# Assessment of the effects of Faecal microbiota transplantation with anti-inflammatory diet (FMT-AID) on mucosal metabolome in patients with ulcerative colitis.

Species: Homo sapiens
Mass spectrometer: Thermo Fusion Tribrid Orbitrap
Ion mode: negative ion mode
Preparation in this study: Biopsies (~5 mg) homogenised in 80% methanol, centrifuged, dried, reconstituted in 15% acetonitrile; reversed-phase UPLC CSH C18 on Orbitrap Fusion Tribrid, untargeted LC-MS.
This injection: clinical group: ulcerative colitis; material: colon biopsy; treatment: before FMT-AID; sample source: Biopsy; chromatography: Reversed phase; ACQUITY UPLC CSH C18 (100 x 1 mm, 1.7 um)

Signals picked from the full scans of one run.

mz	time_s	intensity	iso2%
237.9304	292	8.9e3	-
245.1144	294	7.2e4	-
387.0254	294	4.0e4	-
360.1779	294	3.7e4	-
227.1038	294	2.5e4	-
188.0353	294	1.9e4	-
304.5262	294	1.6e4	-
281.1119	294	1.4e4	-
377.0937	294	1.1e4	-
208.9345	294	1.1e4	-
143.9339	294	8.0e3	-
357.0764	296	9.9e4	-
457.5857	296	9.0e4	-
345.1781	296	8.3e4	-
277.1196	296	7.5e4	-
318.0289	296	7.4e4	-
281.0992	296	4.6e4	-
369.2145	296	4.3e4	-
354.0784	296	4.1e4	-
464.2503	296	4.0e4	-
530.2736	296	2.8e4	-
302.1360	296	1.6e4	-
218.1096	296	1.3e4	-
379.0584	296	1.2e4	-
374.0778	296	9.8e3	-
213.0340	298	1.0e5	-
396.1270	298	8.0e4	-
88.0402	298	4.6e4	-
194.0459	298	4.3e4	-
254.0802	298	4.2e4	-
195.0524	298	3.9e4	-
348.0615	298	3.7e4	-
303.0811	298	2.6e4	-
317.0205	298	2.3e4	-
473.2367	298	2.2e4	-
469.2419	298	2.2e4	-
550.0914	298	2.1e4	-
385.1731	298	1.8e4	-
219.0776	298	1.7e4	-
416.0490	298	1.6e4	-
271.0151	298	1.3e4	-
207.0875	298	1.2e4	-
236.9266	298	1.1e4	-
283.9135	298	9.0e3	-
100.0038	298	9.0e3	-
438.0746	299	4.9e4	-
303.9137	299	3.8e4	-
211.0838	299	2.5e4	-
483.1734	299	2.4e4	-
91.0014	299	2.3e4	-
275.0886	299	2.1e4	-
238.0722	299	1.9e4	-
357.2509	299	1.8e4	-
170.0458	299	1.5e4	-
359.1574	299	1.4e4	-
146.0246	299	1.3e4	-
179.0383	299	1.2e4	-
157.9008	299	9.0e3	-
458.5884	299	8.4e3	-
513.1952	301	2.8e4	-
392.1466	301	2.3e4	-
244.1304	301	2.1e4	-
142.9248	301	1.0e4	-
140.0117	301	8.7e3	-
437.8486	301	8.2e3	-
172.0615	301	8.0e3	-
456.1084	303	9.3e4	-
184.0615	303	2.6e4	-
410.1031	303	2.3e4	-
365.8838	303	2.1e4	-
307.8907	303	2.0e4	-
446.9061	303	1.7e4	-
229.1559	303	1.6e4	-
272.9674	303	1.5e4	-
301.1519	303	1.2e4	-
240.9029	303	9.9e3	-
277.8769	303	8.1e3	-
259.9339	303	8.0e3	-
430.2309	305	4.1e4	-
657.3222	305	3.1e4	-
306.1019	305	2.7e4	-
232.9148	305	1.2e4	-
212.9975	305	1.1e4	-
163.9413	305	1.0e4	-
290.0607	305	1.0e4	-
549.0879	306	8.3e4	-
91.0130	306	4.1e4	-
727.4004	306	3.1e4	-
432.2102	306	2.7e4	-
225.8974	306	2.6e4	-
372.9016	306	2.3e4	-
371.9012	306	2.3e4	-
371.1938	306	1.4e4	-
275.9188	306	1.4e4	-
332.1465	306	1.4e4	-
385.8738	306	1.2e4	-
326.9038	306	9.1e3	-
215.9219	306	8.2e3	-
324.0374	306	8.2e3	-
421.8837	306	8.2e3	-
239.9031	308	1.1e5	-
285.9087	308	1.1e5	-
417.2357	308	1.1e5	-
335.8911	308	6.1e4	-
316.9481	308	3.0e4	-
257.9137	308	2.8e4	-
248.0678	308	2.3e4	-
325.8623	308	1.6e4	-
575.2321	308	1.5e4	-
498.2684	308	1.5e4	-
154.0509	308	1.4e4	-
274.1410	308	1.1e4	-
227.8945	308	9.0e3	-
588.1101	310	1.1e5	-
253.1195	310	5.4e4	-
196.9857	310	2.3e4	-
189.0768	310	2.2e4	-
392.1577	310	2.1e4	-
318.1672	310	1.6e4	-
446.2258	310	1.5e4	-
261.8511	310	1.5e4	-
258.9162	310	1.2e4	-
291.8838	310	1.1e4	-
322.1410	310	1.1e4	-
216.0878	310	1.1e4	-
196.0108	310	9.9e3	-
109.0293	310	9.0e3	-
514.8934	310	8.7e3	-
300.9024	310	8.0e3	-
176.0352	310	7.9e3	-
263.0093	312	1.2e5	-
251.1039	312	1.1e5	-
176.0386	312	7.0e4	-
276.0913	312	4.6e4	-
497.1350	312	4.4e4	-
112.9990	312	2.1e4	-
354.1309	312	1.9e4	-
414.1997	312	1.8e4	-
514.1252	312	1.5e4	-
375.8781	312	1.4e4	-
188.0928	312	1.3e4	-
322.8869	312	1.1e4	-
369.8611	312	9.3e3	-
403.8787	312	8.6e3	-
214.0722	312	8.6e3	-
114.0559	312	8.3e3	-
485.3096	314	5.1e4	-
149.0276	314	4.9e4	-
373.1731	314	4.1e4	-
583.2737	314	3.6e4	-
278.1148	314	2.0e4	-
356.1440	314	1.8e4	-
248.9001	314	9.9e3	-
211.9180	314	9.7e3	-
364.1533	315	5.4e4	-
90.9940	315	4.8e4	-
482.2163	315	4.5e4	-
231.1351	315	3.8e4	-
406.1193	315	3.4e4	-
384.9356	315	1.3e4	-
237.9078	315	8.2e3	-
150.9827	315	8.1e3	-
185.0431	317	5.8e4	-
450.0885	317	4.4e4	-
91.0128	317	4.2e4	-
315.1675	317	3.5e4	-
439.2201	317	3.0e4	-
211.0612	317	2.3e4	-
251.1138	317	2.1e4	-
202.0333	317	1.9e4	-
365.1468	317	1.7e4	-
440.8891	317	1.3e4	-
403.1837	317	1.3e4	-
460.2051	317	1.3e4	-
308.1254	317	1.0e4	-
221.0932	319	7.7e4	-
426.0979	319	5.3e4	-
284.0600	319	2.8e4	-
235.0226	319	2.4e4	-
385.0826	319	2.4e4	-
395.1573	319	2.0e4	-
458.2260	319	1.9e4	-
560.2689	319	1.1e4	-
292.1305	319	8.1e3	-
443.0881	321	3.9e4	-
380.0924	321	2.5e4	-
416.0691	321	2.3e4	-
126.0308	321	1.8e4	-
359.1938	321	1.2e4	-
402.1997	321	1.0e4	-
329.1832	321	9.7e3	-
368.0124	321	9.4e3	-
221.0820	321	7.8e3	-
229.1558	322	6.0e4	-
346.1622	322	3.8e4	-
193.0540	322	3.0e4	-
443.9931	322	2.8e4	-
469.0155	322	2.0e4	-
330.2037	322	1.8e4	-
245.0668	322	1.7e4	-
298.1410	322	1.7e4	-
470.6690	322	1.6e4	-
329.0289	322	1.4e4	-
365.1357	322	1.4e4	-
412.2203	322	1.2e4	-
116.9145	322	9.2e3	-
169.0506	322	8.7e3	-
103.0035	322	8.6e3	-
394.0106	324	9.9e4	-
348.0052	324	8.1e4	-
401.0281	324	6.7e4	-
491.1251	324	6.6e4	-
235.1089	324	6.3e4	-
497.1426	324	5.9e4	-
306.0420	324	5.7e4	-
552.0952	324	5.1e4	-
90.9940	324	5.0e4	-
261.0414	324	4.2e4	-
160.0767	324	4.0e4	-
91.0135	324	3.8e4	-
351.0134	324	3.5e4	-
303.0079	324	2.8e4	-
461.9982	324	2.5e4	-
249.0882	324	2.5e4	-
323.0325	324	2.3e4	-
217.0619	324	2.2e4	-
293.0521	324	2.1e4	-
559.1126	324	2.1e4	-
349.0134	324	1.9e4	-
287.0442	324	1.9e4	-
317.0631	324	1.8e4	-
323.0416	324	1.6e4	-
284.9913	324	1.6e4	-
511.9805	324	1.5e4	-
336.1566	324	1.5e4	-
338.1360	324	1.4e4	-
89.0150	324	1.4e4	-
390.0163	324	1.3e4	-
615.2637	324	1.3e4	-
301.0592	324	1.2e4	-
634.3575	324	1.1e4	-
146.0458	324	1.0e4	-
114.9339	326	6.4e4	-
456.2102	326	4.6e4	-
393.1782	326	4.4e4	-
112.9990	326	2.2e4	-
286.1775	326	1.6e4	-
335.1363	326	1.5e4	-
446.0797	326	1.3e4	-
466.1945	326	1.1e4	-
152.0352	328	9.0e4	-
497.1892	328	6.5e4	-
142.0661	328	6.4e4	-
583.3604	328	3.8e4	-
602.2795	328	2.9e4	-
386.2048	328	2.6e4	-
297.1557	328	2.3e4	-
414.2360	328	1.4e4	-
277.0653	328	1.3e4	-
258.1461	328	9.0e3	-
248.0500	330	1.1e5	-
291.1352	330	9.6e4	-
272.1618	330	6.5e4	-
300.0549	330	5.7e4	-
464.2153	330	3.4e4	-
316.1516	330	2.6e4	-
245.1144	330	2.0e4	-
265.1196	330	1.6e4	-
143.9348	330	8.2e3	-
227.1402	331	1.1e5	-
227.1038	331	8.6e4	-
294.9778	331	4.7e4	-
263.0397	331	4.7e4	-
240.9943	331	4.4e4	-
258.0482	331	4.3e4	-
91.0126	331	4.0e4	-
211.0473	331	3.9e4	-
259.0760	331	3.6e4	-
803.3259	331	3.5e4	-
468.3193	331	3.2e4	-
328.1880	331	2.3e4	-
389.1681	331	2.2e4	-
262.0294	331	2.0e4	-
295.1277	331	1.9e4	-
513.3409	331	1.5e4	-
324.0662	331	1.2e4	-
275.9188	331	1.2e4	-
162.9337	331	1.1e4	-
236.9266	331	1.1e4	-
400.1979	333	1.0e5	-
219.0511	333	3.5e4	-
300.0217	333	2.8e4	-
127.0399	333	2.1e4	-
302.1359	333	1.8e4	-
219.0875	333	1.5e4	-
393.1418	333	1.3e4	-
464.1711	333	1.3e4	-
89.0333	333	1.2e4	-
248.0775	333	8.2e3	-
327.0406	335	5.6e4	-
310.0505	335	5.2e4	-
249.0382	335	4.8e4	-
330.1673	335	3.8e4	-
295.1400	335	3.1e4	-
293.1145	335	2.8e4	-
374.1571	335	2.8e4	-
387.1887	335	2.6e4	-
314.0681	335	2.5e4	-
361.1732	335	2.0e4	-
284.1254	335	1.7e4	-
208.0616	335	1.5e4	-
627.3476	335	1.2e4	-
201.0769	335	9.5e3	-
144.1029	335	8.3e3	-
302.1724	337	3.9e4	-
279.0988	337	2.7e4	-
373.1731	337	2.4e4	-
99.0450	337	2.1e4	-
229.8743	337	2.1e4	-
289.8856	337	1.8e4	-
351.1443	337	1.4e4	-
378.1643	337	1.3e4	-
385.2095	337	1.0e4	-
208.9343	337	8.8e3	-
192.0501	338	8.6e4	-
275.0321	338	7.6e4	-
523.2160	338	3.5e4	-
320.0124	338	2.7e4	-
148.0437	338	2.5e4	-
326.0295	338	2.4e4	-
529.2995	338	1.6e4	-
478.0741	338	1.5e4	-
332.0812	338	1.4e4	-
460.1075	338	1.4e4	-
366.1308	338	1.0e4	-
442.2310	338	8.9e3	-
238.9969	338	8.7e3	-
336.8908	338	8.4e3	-
226.9276	338	8.2e3	-
674.2466	340	7.3e4	-
369.0512	340	4.8e4	-
279.0849	340	3.5e4	-
289.9798	340	2.3e4	-
388.1728	340	1.7e4	-
189.0768	340	1.7e4	-
375.8781	340	1.4e4	-
187.0612	340	1.1e4	-
159.9793	340	9.0e3	-
299.9193	340	8.5e3	-
291.0988	342	5.8e4	-
456.1085	342	4.1e4	-
222.0773	342	4.1e4	-
427.2201	342	3.3e4	-
161.0818	342	2.0e4	-
275.8799	342	2.0e4	-
529.2632	342	1.8e4	-
112.9880	342	1.1e4	-
393.1781	342	1.0e4	-
619.2771	342	9.4e3	-
431.1787	342	8.9e3	-
229.1558	344	7.5e4	-
314.1724	344	3.8e4	-
336.1203	344	1.6e4	-
461.1892	344	1.3e4	-
160.9764	344	1.2e4	-
259.0226	344	1.1e4	-
298.1775	344	1.1e4	-
155.0349	344	9.8e3	-
570.3626	344	8.8e3	-
155.0713	344	7.9e3	-
322.1410	346	1.2e5	-
754.3021	346	2.8e4	-
284.1618	346	2.4e4	-
247.0450	346	2.0e4	-
360.1779	346	2.0e4	-
104.9537	346	1.8e4	-
528.2792	346	1.6e4	-
708.3944	346	1.5e4	-
610.2482	346	1.3e4	-
186.9295	346	1.2e4	-
243.9470	346	1.2e4	-
390.1285	346	1.1e4	-
466.0848	346	1.0e4	-
376.0864	346	9.2e3	-
104.0207	346	8.5e3	-
202.0721	346	8.2e3	-
158.0822	347	9.5e4	-
259.1301	347	5.6e4	-
586.2847	347	4.9e4	-
292.1305	347	3.6e4	-
590.2795	347	3.5e4	-
393.1234	347	2.8e4	-
697.2806	347	2.4e4	-
190.0510	347	2.1e4	-
276.0913	347	2.0e4	-
325.8623	347	1.7e4	-
320.0712	347	1.2e4	-
342.1309	347	1.0e4	-
188.0928	347	8.6e3	-
229.1194	347	8.6e3	-
